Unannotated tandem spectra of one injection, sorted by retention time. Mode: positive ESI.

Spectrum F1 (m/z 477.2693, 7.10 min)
    91.053, 8%
    119.086, 18%
    147.081, 80%
    148.083, 8%
    255.137, 16%
    267.176, 21%
    277.160, 13%
    283.168, 8%
    285.184, 10%
    295.168, 85%
    296.172, 17%
    313.178, 100%
    314.184, 20%
    459.251, 11%

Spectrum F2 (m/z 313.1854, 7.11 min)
    123.043, 26%
    123.080, 38%
    163.111, 27%
    171.080, 31%
    191.107, 27%
    199.112, 25%
    207.117, 42%
    211.113, 25%
    225.128, 48%
    253.123, 33%
    267.174, 48%
    277.157, 31%
    285.185, 25%
    295.169, 100%

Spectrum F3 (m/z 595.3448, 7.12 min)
    105.033, 48%
    147.079, 43%
    267.173, 26%
    277.158, 34%
    279.173, 100%
    293.157, 30%
    295.169, 50%
    296.174, 37%
    311.176, 33%
    313.177, 70%
    355.183, 22%
    401.214, 74%
    537.311, 28%
    595.336, 73%

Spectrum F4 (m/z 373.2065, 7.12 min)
    123.081, 8%
    149.097, 6%
    189.128, 6%
    199.111, 11%
    217.122, 39%
    225.128, 6%
    253.122, 7%
    267.174, 11%
    277.158, 6%
    295.168, 37%
    296.171, 7%
    313.179, 100%
    314.182, 17%
    355.190, 7%

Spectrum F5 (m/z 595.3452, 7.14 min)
    89.050, 13%
    95.048, 13%
    147.077, 11%
    225.124, 12%
    251.179, 20%
    267.169, 28%
    279.176, 100%
    280.172, 12%
    293.153, 20%
    295.169, 31%
    313.178, 16%
    355.193, 13%
    401.205, 24%
    517.279, 17%

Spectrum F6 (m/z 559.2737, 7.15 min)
    295.168, 14%
    296.173, 3%
    307.166, 4%
    313.178, 8%
    314.184, 7%
    315.184, 3%
    335.162, 60%
    336.165, 11%
    395.181, 100%
    396.186, 25%
    397.185, 4%
    499.242, 17%
    500.242, 4%

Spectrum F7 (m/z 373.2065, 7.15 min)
    123.044, 6%
    123.080, 8%
    189.128, 6%
    199.112, 13%
    217.123, 40%
    225.126, 5%
    253.122, 8%
    267.174, 8%
    277.157, 5%
    295.169, 40%
    296.172, 10%
    313.179, 100%
    314.182, 23%
    355.190, 10%

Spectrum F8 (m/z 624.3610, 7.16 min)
    88.075, 100%
    89.078, 6%
    147.081, 6%
    267.175, 5%
    295.167, 12%
    296.169, 3%
    313.180, 59%
    314.182, 15%
    355.186, 7%
    559.268, 6%

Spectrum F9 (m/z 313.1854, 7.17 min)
    123.044, 21%
    123.080, 38%
    163.111, 28%
    171.081, 28%
    197.133, 22%
    207.117, 46%
    211.112, 21%
    217.121, 23%
    225.127, 38%
    253.123, 33%
    267.174, 56%
    277.157, 22%
    285.183, 25%
    295.169, 100%

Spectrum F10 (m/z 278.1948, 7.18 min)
    91.052, 22%
    91.069, 7%
    105.071, 34%
    117.070, 32%
    149.024, 63%
    155.087, 6%
    167.035, 5%
    179.088, 11%
    191.084, 14%
    193.094, 4%
    218.107, 4%
    223.110, 4%
    233.133, 100%
    234.138, 13%

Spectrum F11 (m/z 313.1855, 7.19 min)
    123.044, 27%
    123.081, 43%
    163.111, 25%
    171.080, 29%
    191.107, 29%
    199.111, 24%
    207.117, 43%
    211.111, 24%
    217.122, 27%
    225.127, 41%
    253.122, 43%
    267.174, 62%
    285.184, 26%
    295.169, 100%

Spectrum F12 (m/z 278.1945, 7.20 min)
    84.082, 3%
    91.053, 6%
    105.070, 9%
    117.069, 8%
    149.025, 15%
    155.089, 2%
    179.084, 4%
    191.086, 5%
    205.100, 1%
    207.119, 1%
    218.107, 4%
    233.132, 27%
    234.138, 3%
    278.191, 100%

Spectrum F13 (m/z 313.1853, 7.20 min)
    123.044, 29%
    123.081, 47%
    163.112, 32%
    171.079, 34%
    191.106, 22%
    199.113, 32%
    207.117, 52%
    211.111, 28%
    217.122, 34%
    225.127, 48%
    253.122, 36%
    267.174, 58%
    285.184, 25%
    295.168, 100%

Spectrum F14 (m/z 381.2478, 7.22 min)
    169.104, 15%
    183.119, 11%
    185.134, 13%
    197.133, 13%
    207.116, 7%
    211.113, 10%
    211.146, 9%
    221.134, 12%
    225.127, 12%
    239.145, 11%
    253.195, 29%
    263.178, 30%
    281.190, 100%
    282.193, 21%

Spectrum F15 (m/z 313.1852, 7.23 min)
    123.045, 27%
    123.081, 35%
    163.112, 30%
    171.081, 28%
    207.117, 37%
    211.112, 23%
    217.123, 27%
    225.128, 37%
    253.123, 30%
    267.174, 52%
    277.158, 30%
    285.185, 30%
    295.169, 100%
    296.171, 25%

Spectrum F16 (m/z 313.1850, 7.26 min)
    123.080, 8%
    163.113, 6%
    171.081, 5%
    191.107, 4%
    207.118, 7%
    217.124, 5%
    225.127, 8%
    253.123, 6%
    267.175, 11%
    277.159, 5%
    285.185, 6%
    295.169, 20%
    296.173, 4%
    313.180, 100%

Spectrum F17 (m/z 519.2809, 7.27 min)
    91.055, 7%
    119.086, 15%
    147.081, 100%
    148.083, 11%
    267.175, 25%
    277.159, 7%
    295.169, 29%
    296.172, 6%
    313.181, 20%
    314.185, 3%
    327.197, 4%
    441.246, 9%
    459.250, 15%
    460.252, 4%

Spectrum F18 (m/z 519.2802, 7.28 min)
    91.054, 9%
    119.086, 20%
    147.081, 100%
    148.084, 11%
    171.117, 6%
    267.174, 24%
    268.176, 5%
    277.159, 7%
    295.170, 27%
    296.173, 7%
    313.179, 13%
    355.191, 5%
    441.242, 8%
    459.254, 15%

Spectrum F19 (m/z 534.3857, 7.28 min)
    147.081, 18%
    225.128, 4%
    249.164, 4%
    251.144, 5%
    253.122, 3%
    267.176, 10%
    277.160, 5%
    285.184, 4%
    295.170, 25%
    313.181, 100%
    355.191, 6%

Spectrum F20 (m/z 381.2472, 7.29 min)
    169.101, 18%
    183.120, 6%
    185.093, 6%
    185.133, 13%
    197.135, 11%
    211.112, 8%
    211.151, 13%
    221.133, 9%
    225.127, 8%
    239.145, 13%
    253.198, 21%
    263.179, 25%
    281.192, 100%
    282.193, 20%

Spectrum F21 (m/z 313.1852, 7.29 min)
    123.044, 4%
    123.081, 9%
    163.113, 5%
    171.081, 6%
    197.133, 4%
    207.117, 8%
    211.113, 5%
    217.124, 6%
    225.128, 9%
    253.122, 6%
    267.175, 9%
    285.186, 6%
    295.169, 18%
    313.181, 100%

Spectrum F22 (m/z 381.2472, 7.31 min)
    169.101, 19%
    183.118, 11%
    185.097, 8%
    185.134, 16%
    197.135, 15%
    207.117, 8%
    211.148, 15%
    221.134, 10%
    225.129, 17%
    239.143, 21%
    253.197, 30%
    263.179, 30%
    281.190, 100%
    282.192, 23%

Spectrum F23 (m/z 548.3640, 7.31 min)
    139.112, 6%
    267.175, 7%
    277.161, 5%
    295.170, 100%
    296.174, 30%
    313.180, 4%
    355.190, 12%

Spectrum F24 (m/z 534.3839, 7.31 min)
    119.085, 3%
    147.081, 16%
    207.117, 3%
    211.112, 3%
    225.128, 4%
    249.164, 3%
    251.143, 4%
    253.121, 4%
    267.175, 10%
    277.159, 6%
    285.187, 3%
    295.170, 26%
    313.181, 100%
    355.191, 5%

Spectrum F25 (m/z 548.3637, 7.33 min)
    139.113, 8%
    267.174, 7%
    277.158, 5%
    295.170, 100%
    296.172, 28%
    297.175, 3%
    313.181, 4%
    355.189, 11%

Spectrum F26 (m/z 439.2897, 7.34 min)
    209.133, 3%
    215.110, 6%
    223.112, 3%
    237.129, 9%
    241.122, 5%
    251.183, 6%
    255.139, 11%
    255.170, 4%
    269.192, 46%
    270.193, 12%
    279.174, 28%
    280.181, 8%
    297.185, 100%
    298.187, 18%

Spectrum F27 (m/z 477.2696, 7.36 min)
    119.084, 13%
    147.081, 76%
    227.145, 8%
    255.137, 15%
    267.175, 23%
    268.182, 8%
    277.158, 19%
    285.189, 11%
    295.168, 100%
    296.171, 26%
    313.180, 98%
    314.183, 18%
    337.176, 17%
    459.254, 19%

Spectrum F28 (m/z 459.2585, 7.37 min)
    91.055, 11%
    119.086, 21%
    147.081, 100%
    148.082, 11%
    297.181, 3%
    459.254, 6%

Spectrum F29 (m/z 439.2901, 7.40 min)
    185.134, 5%
    209.131, 4%
    215.111, 4%
    227.146, 4%
    237.130, 5%
    241.147, 4%
    251.178, 4%
    255.137, 6%
    269.192, 37%
    270.194, 5%
    279.175, 32%
    280.180, 7%
    297.184, 100%
    298.189, 16%

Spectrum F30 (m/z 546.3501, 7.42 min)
    139.112, 14%
    267.174, 7%
    277.158, 4%
    295.169, 100%
    296.173, 21%
    313.179, 5%
    355.189, 13%

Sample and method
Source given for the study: eudicotyledons
Acquired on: Maxis II q-TOF
Study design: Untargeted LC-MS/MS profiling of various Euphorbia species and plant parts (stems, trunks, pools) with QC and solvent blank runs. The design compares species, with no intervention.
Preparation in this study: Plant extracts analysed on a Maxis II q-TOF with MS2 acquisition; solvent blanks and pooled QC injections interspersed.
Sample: material: stem
Study: Various plant parts
